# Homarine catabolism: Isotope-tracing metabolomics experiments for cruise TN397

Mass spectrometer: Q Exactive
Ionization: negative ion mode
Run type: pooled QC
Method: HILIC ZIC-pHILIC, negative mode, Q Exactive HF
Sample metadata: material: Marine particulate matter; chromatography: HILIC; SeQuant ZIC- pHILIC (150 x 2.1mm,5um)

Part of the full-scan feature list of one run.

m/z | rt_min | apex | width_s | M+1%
129.0912 | 11.38 | 1.5e5 | 220 | -
249.9704 | 11.38 | 1.1e5 | 19 | -
175.0620 | 11.40 | 4.7e5 | 4 | -
108.0193 | 11.40 | 4.6e5 | 4 | -
135.0668 | 11.40 | 3.6e5 | 4 | -
61.0175 | 11.40 | 3.5e5 | 6 | -
160.0622 | 11.40 | 3.3e5 | 5 | -
84.0192 | 11.40 | 3.2e5 | 4 | -
179.0568 | 11.40 | 2.6e5 | 7 | -
173.0827 | 11.40 | 2.5e5 | 4 | -
172.0622 | 11.40 | 2.4e5 | 4 | -
119.0241 | 11.40 | 2.2e5 | 4 | -
202.0732 | 11.40 | 1.8e5 | 7 | -
94.0400 | 11.40 | 1.6e5 | 5 | -
140.0457 | 11.40 | 1.5e5 | 4 | -
94.0036 | 11.40 | 1.5e5 | 4 | -
225.0893 | 11.40 | 1.4e5 | 5 | -
185.0828 | 11.40 | 1.4e5 | 6 | -
104.0244 | 11.40 | 1.4e5 | 4 | -
151.0617 | 11.40 | 1.2e5 | 4 | -
117.0199 | 11.40 | 1.2e5 | 8 | -
193.0729 | 11.40 | 1.2e5 | 5 | -
158.0464 | 11.40 | 1.1e5 | 5 | -
196.0626 | 11.40 | 9.7e4 | 9 | -
158.0717 | 11.40 | 9.6e4 | 8 | -
146.0545 | 11.40 | 9.0e4 | 17 | -
204.0888 | 11.40 | 7.5e4 | 18 | -
151.0506 | 11.40 | 7.0e4 | 30 | -
205.0723 | 11.40 | 7.0e4 | 11 | -
126.0300 | 11.40 | 6.6e4 | 9 | -
199.0621 | 11.40 | 5.7e4 | 15 | -
119.0354 | 11.40 | 5.7e4 | 20 | -
172.0704 | 11.40 | 5.6e4 | 7 | -
149.0543 | 11.40 | 5.0e4 | 8 | -
158.0353 | 11.40 | 4.9e4 | 12 | -
230.1048 | 11.40 | 4.7e4 | 9 | -
127.0504 | 11.41 | 1.6e5 | 12 | -
128.0344 | 11.41 | 1.0e5 | 10 | -
174.0667 | 11.41 | 7.6e4 | 19 | -
287.1254 | 11.43 | 5.5e4 | 9 | -
228.0698 | 11.43 | 5.5e4 | 20 | -
185.0413 | 11.43 | 4.8e4 | 9 | -
131.0454 | 11.44 | 2.6e5 | 9 | -
115.0391 | 11.44 | 2.3e5 | 16 | -
331.1152 | 11.44 | 2.0e5 | 9 | -
143.1070 | 11.44 | 1.8e5 | 50 | -
177.0414 | 11.44 | 5.4e4 | 11 | -
135.9701 | 11.44 | 5.3e4 | 11 | -
176.0573 | 11.44 | 4.3e4 | 10 | -
168.0146 | 11.44 | 4.0e4 | 7 | -
241.0121 | 11.46 | 5.7e4 | 7 | -
167.0570 | 11.46 | 4.2e4 | 22 | -
118.0500 | 11.46 | 4.0e4 | 6 | -
145.0690 | 11.47 | 7.0e4 | 10 | -
115.0293 | 11.47 | 6.7e4 | 8 | -
116.0344 | 11.47 | 6.4e4 | 20 | -
117.0448 | 11.47 | 4.1e4 | 7 | -
84.0444 | 11.49 | 5.3e4 | 34 | -
132.0194 | 11.49 | 4.9e4 | 18 | -
173.0451 | 11.50 | 2.2e5 | 9 | -
243.0990 | 11.50 | 1.6e5 | 9 | -
132.9834 | 11.52 | 1.6e5 | 31 | -
219.0510 | 11.52 | 8.6e4 | 9 | -
109.0510 | 11.52 | 4.3e4 | 7 | -
71.0127 | 11.55 | 3.9e5 | 11 | -
100.0030 | 11.55 | 6.9e4 | 23 | -
117.0911 | 11.55 | 5.3e4 | 75 | -
135.9702 | 11.55 | 4.2e4 | 8 | -
61.0431 | 11.56 | 4.9e4 | 6 | -
171.0058 | 11.58 | 4.1e5 | 11 | -
256.0958 | 11.58 | 8.7e4 | 11 | -
242.0802 | 11.58 | 6.7e4 | 9 | -
134.9811 | 11.58 | 5.4e4 | 40 | -
318.0963 | 11.60 | 4.1e5 | 11 | 10
197.0216 | 11.60 | 8.6e4 | 11 | -
292.0726 | 11.60 | 7.5e4 | 12 | -
169.0515 | 11.61 | 7.9e4 | 8 | -
99.0441 | 11.61 | 4.5e4 | 7 | -
61.0271 | 11.64 | 1.0e5 | 17 | -
93.0335 | 11.66 | 3.1e5 | 61 | -
150.9374 | 11.66 | 4.0e4 | 19 | -
146.0450 | 11.67 | 2.7e5 | 12 | -
156.9433 | 11.67 | 8.1e4 | 18 | -
169.0977 | 11.67 | 5.5e4 | 43 | -
203.0568 | 11.67 | 4.8e4 | 5 | -
133.9843 | 11.67 | 4.7e4 | 14 | -
174.9543 | 11.70 | 2.1e5 | 17 | -
214.0808 | 11.70 | 9.7e4 | 12 | -
233.9243 | 11.70 | 7.3e4 | 9 | -
203.0934 | 11.70 | 6.1e4 | 19 | -
94.9965 | 11.70 | 4.3e4 | 10 | -
104.0343 | 11.72 | 3.4e5 | 9 | -
61.1154 | 11.72 | 2.3e5 | 44 | -
310.9027 | 11.72 | 1.6e5 | 12 | -
61.0361 | 11.72 | 1.4e5 | 9 | -
170.9964 | 11.72 | 5.8e4 | 66 | -
278.0008 | 11.72 | 5.2e4 | 7 | -
61.0174 | 11.73 | 4.1e5 | 6 | -
210.9315 | 11.73 | 3.9e5 | 17 | -
134.9597 | 11.73 | 2.1e5 | 28 | -
77.9685 | 11.73 | 9.1e4 | 18 | -
146.0544 | 11.73 | 6.0e4 | 5 | -
256.2363 | 11.73 | 4.4e4 | 7 | -
173.9570 | 11.75 | 3.2e5 | 19 | 15
116.9276 | 11.75 | 2.8e5 | 81 | -
286.9125 | 11.75 | 2.3e5 | 11 | -
194.9056 | 11.75 | 1.8e5 | 22 | -
96.9838 | 11.75 | 1.4e5 | 27 | -
155.9463 | 11.75 | 1.0e5 | 17 | -
138.0188 | 11.75 | 1.0e5 | 34 | -
288.9094 | 11.75 | 8.3e4 | 18 | -
78.9657 | 11.75 | 7.7e4 | 33 | -
292.8921 | 11.75 | 5.5e4 | 17 | -
232.9247 | 11.76 | 3.1e5 | 16 | -
209.9340 | 11.76 | 1.1e5 | 23 | -
130.9564 | 11.76 | 7.9e4 | 17 | -
152.9705 | 11.76 | 7.8e4 | 26 | -
115.0755 | 11.78 | 4.1e5 | 78 | -
61.9982 | 11.78 | 1.2e5 | 26 | -
151.0393 | 11.78 | 4.9e4 | 6 | -
211.0375 | 11.79 | 2.6e5 | 11 | -
212.9376 | 11.79 | 6.5e4 | 16 | -
93.0003 | 11.79 | 6.3e4 | 55 | -
81.0447 | 11.81 | 4.7e5 | 56 | -
146.0353 | 11.81 | 1.2e5 | 5 | -
126.0300 | 11.81 | 4.0e4 | 7 | -
235.9536 | 11.83 | 8.0e4 | 37 | -
151.0506 | 11.83 | 5.7e4 | 6 | -
243.1000 | 11.83 | 4.6e4 | 14 | -
61.0431 | 11.84 | 5.2e4 | 7 | -
100.9846 | 11.86 | 1.1e5 | 90 | -
346.0565 | 11.87 | 1.6e5 | 16 | -
129.0548 | 11.87 | 9.1e4 | 37 | -
148.9611 | 11.87 | 8.9e4 | 13 | -
133.9843 | 11.87 | 4.4e4 | 6 | -
155.0355 | 11.89 | 4.5e4 | 7 | -
112.9845 | 11.89 | 4.5e4 | 17 | -
117.0449 | 11.90 | 6.5e4 | 10 | -
135.0192 | 11.90 | 4.0e4 | 9 | -
188.0562 | 11.93 | 2.2e5 | 14 | -
164.0710 | 11.93 | 5.9e4 | 15 | -
114.0551 | 11.95 | 4.0e4 | 14 | -
87.0189 | 11.96 | 1.0e5 | 25 | -
135.9701 | 11.96 | 5.8e4 | 25 | -
132.9934 | 11.98 | 6.6e4 | 7 | -
82.9599 | 11.98 | 5.1e4 | 29 | -
211.0737 | 11.98 | 4.2e4 | 12 | -
237.1245 | 11.99 | 9.2e4 | 78 | -
164.0571 | 11.99 | 4.6e4 | 18 | -
320.0115 | 12.01 | 1.8e5 | 14 | -
255.2334 | 12.01 | 1.6e5 | 101 | -
61.0270 | 12.01 | 1.1e5 | 30 | -
214.0803 | 12.01 | 8.8e4 | 12 | -
226.9117 | 12.01 | 4.7e4 | 13 | -
215.0097 | 12.01 | 4.0e4 | 8 | -
115.0503 | 12.04 | 7.5e4 | 16 | -
99.0189 | 12.06 | 3.3e5 | 26 | -
138.0300 | 12.06 | 1.2e5 | 29 | -
135.0191 | 12.06 | 6.2e4 | 19 | -
199.0736 | 12.06 | 5.1e4 | 12 | -
213.0891 | 12.07 | 1.2e5 | 22 | -
103.0583 | 12.07 | 8.5e4 | 14 | -
84.0444 | 12.07 | 8.2e4 | 64 | -
131.0435 | 12.07 | 5.4e4 | 28 | -
88.0393 | 12.07 | 4.7e4 | 13 | -
228.0697 | 12.07 | 4.3e4 | 5 | -
171.1385 | 12.09 | 8.4e4 | 51 | -
151.0394 | 12.09 | 6.2e4 | 14 | -
188.0229 | 12.09 | 5.4e4 | 10 | -
176.0825 | 12.09 | 5.0e4 | 18 | -
186.0254 | 12.10 | 3.3e5 | 18 | -
315.0691 | 12.10 | 1.8e5 | 13 | -
184.0624 | 12.10 | 1.4e5 | 49 | -
96.9590 | 12.10 | 8.9e4 | 34 | -
93.0448 | 12.10 | 8.6e4 | 28 | -
488.1629 | 12.10 | 8.1e4 | 10 | -
205.0727 | 12.10 | 7.2e4 | 10 | -
124.0588 | 12.10 | 6.2e4 | 15 | -
337.0513 | 12.10 | 5.9e4 | 6 | -
157.0115 | 12.10 | 5.2e4 | 36 | -
119.0480 | 12.10 | 4.4e4 | 7 | -
61.0017 | 12.12 | 2.3e5 | 11 | -
202.0032 | 12.12 | 9.6e4 | 12 | -
230.1049 | 12.12 | 8.9e4 | 29 | -
132.0195 | 12.12 | 8.8e4 | 39 | -
96.0193 | 12.12 | 8.3e4 | 6 | -
315.0810 | 12.12 | 7.7e4 | 12 | -
80.0243 | 12.12 | 7.7e4 | 29 | -
165.0408 | 12.12 | 7.3e4 | 14 | -
100.9982 | 12.12 | 7.1e4 | 12 | -
147.0515 | 12.12 | 6.8e4 | 12 | -
147.0423 | 12.12 | 6.1e4 | 14 | -
243.1000 | 12.12 | 6.1e4 | 21 | -
109.0509 | 12.12 | 5.8e4 | 11 | -
176.0461 | 12.12 | 5.8e4 | 14 | -
168.0409 | 12.12 | 5.8e4 | 11 | -
68.0243 | 12.12 | 5.8e4 | 22 | -
203.9916 | 12.12 | 5.8e4 | 6 | -
164.0654 | 12.12 | 4.7e4 | 5 | -
112.0505 | 12.12 | 4.1e4 | 5 | -
341.1093 | 12.13 | 3.3e5 | 12 | -
272.0546 | 12.13 | 8.2e4 | 9 | -
91.0390 | 12.13 | 6.7e4 | 43 | -
331.0467 | 12.13 | 6.0e4 | 7 | -
377.0865 | 12.13 | 5.8e4 | 12 | -
129.0185 | 12.13 | 5.6e4 | 14 | -
168.0272 | 12.15 | 1.6e5 | 16 | -
194.9966 | 12.15 | 1.3e5 | 13 | -
122.0714 | 12.15 | 5.7e4 | 41 | -
108.0445 | 12.15 | 5.3e4 | 100 | -
172.0704 | 12.15 | 4.9e4 | 25 | -
107.0370 | 12.18 | 1.1e5 | 8 | -
217.0728 | 12.18 | 4.3e4 | 7 | -
214.0807 | 12.19 | 9.5e4 | 15 | -
342.1127 | 12.19 | 6.6e4 | 12 | -
112.9846 | 12.19 | 4.9e4 | 13 | -
181.0138 | 12.21 | 1.1e5 | 19 | -
61.0368 | 12.21 | 9.4e4 | 13 | -
217.0831 | 12.22 | 7.8e4 | 19 | -
319.0509 | 12.24 | 1.7e5 | 13 | -
141.0007 | 12.24 | 9.6e4 | 18 | -
61.0431 | 12.24 | 5.1e4 | 6 | -
92.0130 | 12.24 | 4.9e4 | 13 | -
158.0547 | 12.24 | 4.6e4 | 7 | -
149.0461 | 12.25 | 2.1e5 | 28 | -
153.0299 | 12.25 | 5.4e4 | 12 | -
172.0510 | 12.25 | 5.2e4 | 7 | -
149.0824 | 12.25 | 4.6e4 | 5 | -
123.0667 | 12.25 | 4.2e4 | 4 | -
113.0234 | 12.27 | 6.0e4 | 6 | -
180.0774 | 12.27 | 4.6e4 | 7 | -
224.0942 | 12.27 | 4.4e4 | 6 | -
242.1046 | 12.27 | 4.4e4 | 6 | -
95.0604 | 12.28 | 7.9e4 | 17 | -
213.0892 | 12.28 | 7.5e4 | 6 | -
99.0554 | 12.28 | 6.0e4 | 8 | -
339.0248 | 12.28 | 5.1e4 | 8 | -
283.2648 | 12.30 | 1.1e5 | 95 | -
123.0303 | 12.30 | 5.5e4 | 24 | -
135.0385 | 12.30 | 4.5e4 | 6 | -
99.0077 | 12.30 | 4.4e4 | 27 | -
131.0817 | 12.31 | 9.6e4 | 11 | -
100.0393 | 12.33 | 1.4e5 | 58 | -
61.0361 | 12.33 | 1.3e5 | 37 | -
93.0193 | 12.33 | 5.3e4 | 9 | -
99.0441 | 12.33 | 4.0e4 | 5 | -
160.0612 | 12.34 | 2.0e5 | 14 | -
103.0391 | 12.34 | 4.6e4 | 8 | -
213.0738 | 12.36 | 9.6e4 | 11 | -
174.0879 | 12.36 | 7.4e4 | 9 | -
228.0699 | 12.36 | 5.8e4 | 18 | -
244.0592 | 12.36 | 5.1e4 | 17 | -
98.0349 | 12.38 | 1.4e5 | 21 | -
112.0142 | 12.38 | 7.1e4 | 60 | -
126.0664 | 12.38 | 5.3e4 | 18 | -
143.0706 | 12.38 | 4.8e4 | 9 | -
112.0506 | 12.39 | 5.8e4 | 32 | -
162.0303 | 12.39 | 5.1e4 | 17 | -
215.0938 | 12.41 | 4.6e4 | 29 | -
96.0557 | 12.42 | 2.7e5 | 45 | -
68.0243 | 12.42 | 6.8e4 | 11 | -
85.0032 | 12.42 | 6.0e4 | 24 | -
174.9543 | 12.42 | 5.9e4 | 18 | -
137.0712 | 12.42 | 5.3e4 | 7 | -
69.0083 | 12.44 | 2.8e5 | 66 | -
111.0190 | 12.44 | 2.7e5 | 70 | -
177.0777 | 12.44 | 2.6e5 | 71 | -
88.0393 | 12.44 | 2.6e5 | 10 | -
96.0081 | 12.44 | 1.5e5 | 48 | -
94.0036 | 12.44 | 1.2e5 | 9 | -
115.0139 | 12.44 | 9.2e4 | 8 | -
167.0570 | 12.44 | 6.4e4 | 54 | -
135.0192 | 12.44 | 6.2e4 | 7 | -
78.9580 | 12.44 | 6.2e4 | 22 | -
135.9701 | 12.44 | 5.0e4 | 17 | -
187.0735 | 12.44 | 4.4e4 | 10 | -
138.0301 | 12.45 | 1.3e5 | 17 | -
172.0097 | 12.45 | 1.1e5 | 10 | -
61.0270 | 12.45 | 8.7e4 | 30 | -
176.0461 | 12.45 | 7.1e4 | 27 | -
123.0384 | 12.45 | 6.3e4 | 7 | -
98.9729 | 12.45 | 4.9e4 | 7 | -
123.0191 | 12.47 | 1.4e5 | 42 | -
205.1596 | 12.47 | 7.1e4 | 108 | -
61.0368 | 12.47 | 6.5e4 | 6 | -
109.0510 | 12.47 | 4.7e4 | 25 | -
156.9427 | 12.47 | 4.1e4 | 11 | -
94.9560 | 12.47 | 4.0e4 | 17 | -
135.0668 | 12.48 | 1.3e5 | 91 | -
207.0884 | 12.48 | 5.3e4 | 16 | -
149.0826 | 12.48 | 5.2e4 | 14 | -
109.0033 | 12.48 | 4.7e4 | 22 | -
154.0115 | 12.48 | 4.1e4 | 9 | -
122.0237 | 12.48 | 4.1e4 | 9 | -
225.0893 | 12.50 | 1.2e5 | 18 | -
137.0541 | 12.50 | 7.2e4 | 34 | -
96.0445 | 12.50 | 6.1e4 | 33 | -
147.0556 | 12.50 | 5.7e4 | 21 | -
108.0323 | 12.50 | 5.7e4 | 18 | -
182.0580 | 12.50 | 4.8e4 | 16 | -
164.0573 | 12.50 | 4.8e4 | 12 | -
182.0467 | 12.50 | 4.8e4 | 10 | -
255.1002 | 12.50 | 4.7e4 | 28 | -
141.0661 | 12.50 | 4.4e4 | 23 | -
163.0701 | 12.50 | 4.0e4 | 8 | -
170.0467 | 12.51 | 5.4e4 | 32 | -
126.0300 | 12.53 | 8.1e4 | 14 | -
61.0013 | 12.54 | 3.6e5 | 6 | -
429.1252 | 12.54 | 5.6e4 | 8 | -
160.0510 | 12.56 | 1.9e5 | 66 | -
155.0356 | 12.56 | 7.6e4 | 51 | -
172.0704 | 12.56 | 7.5e4 | 17 | -
223.0737 | 12.56 | 5.4e4 | 10 | -
237.0894 | 12.56 | 5.0e4 | 9 | -
118.0037 | 12.59 | 5.0e4 | 35 | -
178.0730 | 12.59 | 4.1e4 | 6 | -
191.0570 | 12.61 | 1.0e5 | 46 | -
176.0573 | 12.61 | 9.3e4 | 30 | -
151.0393 | 12.61 | 5.6e4 | 17 | -
139.0616 | 12.61 | 5.1e4 | 16 | -
83.0321 | 12.62 | 4.6e4 | 11 | -
113.0347 | 12.64 | 1.9e5 | 60 | -
135.0385 | 12.64 | 4.7e4 | 16 | -
80.0107 | 12.64 | 4.5e4 | 14 | -
99.0189 | 12.65 | 3.9e5 | 52 | -
173.0827 | 12.65 | 2.4e5 | 62 | -
87.0076 | 12.65 | 2.1e5 | 198 | -
84.0273 | 12.65 | 1.6e5 | 14 | -
201.0779 | 12.65 | 1.4e5 | 27 | -
148.0621 | 12.65 | 1.1e5 | 78 | -
142.0403 | 12.65 | 1.1e5 | 35 | -
214.0801 | 12.65 | 9.4e4 | 43 | -
211.0737 | 12.65 | 8.2e4 | 37 | -
176.0824 | 12.65 | 7.8e4 | 51 | -
141.0298 | 12.65 | 7.6e4 | 25 | -
93.0277 | 12.65 | 7.5e4 | 34 | -
99.0553 | 12.65 | 7.5e4 | 13 | -
164.0653 | 12.65 | 7.1e4 | 14 | -
230.1049 | 12.65 | 6.3e4 | 37 | -
126.0188 | 12.65 | 5.8e4 | 7 | -
103.0292 | 12.65 | 5.6e4 | 14 | -
124.0588 | 12.65 | 5.1e4 | 36 | -
227.1051 | 12.65 | 4.8e4 | 8 | -
184.0070 | 12.67 | 2.0e5 | 324 | -
143.1070 | 12.67 | 1.9e5 | 127 | -
193.0724 | 12.67 | 9.0e4 | 23 | -
158.0717 | 12.67 | 8.8e4 | 20 | -
91.0390 | 12.67 | 5.2e4 | 15 | -
112.0394 | 12.69 | 9.5e4 | 43 | -
68.0243 | 12.69 | 7.7e4 | 35 | -
134.0463 | 12.69 | 6.5e4 | 15 | -
137.0712 | 12.69 | 6.2e4 | 26 | -
131.0435 | 12.69 | 5.4e4 | 30 | -
156.0407 | 12.69 | 4.9e4 | 12 | -
100.9982 | 12.69 | 4.9e4 | 30 | -
148.0702 | 12.69 | 4.8e4 | 8 | -
94.0288 | 12.70 | 1.7e5 | 70 | -
174.0412 | 12.70 | 5.0e4 | 9 | -
306.0501 | 12.70 | 4.9e4 | 10 | -
211.9119 | 12.70 | 4.5e4 | 13 | -
166.0616 | 12.72 | 1.8e5 | 47 | -
120.0194 | 12.72 | 1.7e5 | 61 | -
135.0304 | 12.72 | 1.3e5 | 34 | -
119.0354 | 12.72 | 7.3e4 | 67 | -
165.0409 | 12.72 | 6.1e4 | 54 | -
178.0728 | 12.72 | 5.2e4 | 10 | -
153.0298 | 12.72 | 4.2e4 | 17 | -
108.0193 | 12.73 | 4.0e5 | 66 | -
162.0667 | 12.73 | 3.1e5 | 71 | -
138.0664 | 12.73 | 2.9e5 | 33 | -
76.9903 | 12.73 | 2.1e5 | 78 | -
161.0462 | 12.73 | 2.1e5 | 53 | -
152.0458 | 12.73 | 1.7e5 | 69 | -
140.0458 | 12.73 | 1.6e5 | 26 | -
162.0779 | 12.73 | 1.2e5 | 17 | -
200.0939 | 12.73 | 1.2e5 | 27 | -
93.0195 | 12.73 | 6.7e4 | 17 | -
185.0464 | 12.73 | 5.3e4 | 26 | -
147.0669 | 12.75 | 4.5e5 | 65 | -
65.9974 | 12.75 | 4.2e5 | 29 | -
175.0620 | 12.75 | 3.7e5 | 55 | -
186.0781 | 12.75 | 3.4e5 | 46 | -
121.0398 | 12.75 | 3.1e5 | 64 | -
149.0461 | 12.75 | 3.1e5 | 32 | -
116.0244 | 12.75 | 3.0e5 | 53 | -
146.0716 | 12.75 | 2.7e5 | 66 | -
144.0559 | 12.75 | 2.5e5 | 91 | -
172.0623 | 12.75 | 2.2e5 | 61 | -
108.0557 | 12.75 | 2.0e5 | 75 | -
146.0352 | 12.75 | 1.9e5 | 54 | -
202.0732 | 12.75 | 1.7e5 | 72 | -
110.0431 | 12.75 | 1.6e5 | 49 | -
161.0826 | 12.75 | 1.6e5 | 13 | -
216.0890 | 12.75 | 1.5e5 | 39 | -
156.0560 | 12.75 | 1.5e5 | 25 | -
165.0776 | 12.75 | 1.5e5 | 30 | -
185.0827 | 12.75 | 1.4e5 | 6 | -
127.0504 | 12.75 | 1.3e5 | 27 | -
151.0618 | 12.75 | 1.1e5 | 32 | -
213.0892 | 12.75 | 1.0e5 | 22 | -
